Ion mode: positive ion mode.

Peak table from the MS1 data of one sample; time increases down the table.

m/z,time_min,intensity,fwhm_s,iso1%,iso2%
112.517,9.94,1.6e1,6,-,-
117.962,9.95,1.5e1,3,-,-
102.095,9.95,1.2e1,9,-,-
199.992,9.95,7.1e0,6,-,-
187.982,9.96,1.2e1,4,-,-
236.936,9.96,8.1e0,9,-,-
114.975,9.97,1.4e1,10,-,-
165.987,9.98,9.7e0,7,-,-
460.271,10.00,1.6e1,7,-,-
113.019,10.00,1.2e1,10,-,-
111.982,10.00,1.7e1,7,-,-
158.010,10.00,1.3e1,4,-,-
171.990,10.00,1.2e1,5,-,-
245.878,10.01,1.0e1,5,-,-
144.981,10.01,9.1e0,4,-,-
111.520,10.02,2.1e1,17,-,-
154.992,10.04,2.9e1,5,-,-
111.986,10.04,2.4e1,5,-,-
100.011,10.04,1.0e1,5,-,-
140.963,10.04,9.6e0,9,-,-
143.960,10.05,2.3e1,7,-,-
145.939,10.05,1.0e1,4,-,-
137.986,10.06,9.1e0,3,-,-
126.958,10.08,7.1e0,4,-,-
117.960,10.09,1.5e1,3,-,-
159.969,10.11,1.6e1,7,-,-
125.977,10.11,7.1e0,4,-,-
143.965,10.12,2.0e1,4,-,-
112.965,10.13,2.1e1,5,-,-
155.000,10.14,2.4e1,7,-,-
100.011,10.14,9.8e0,4,-,-
165.983,10.14,7.5e0,4,-,-
130.011,10.14,7.1e0,4,-,-
114.971,10.16,1.3e1,8,-,-
241.886,10.16,2.7e1,11,-,-
184.990,10.17,2.1e1,4,-,-
112.518,10.18,1.6e1,9,-,-
159.965,10.18,1.6e1,6,-,-
113.018,10.18,1.4e1,5,-,-
346.303,10.19,2.4e1,8,-,-
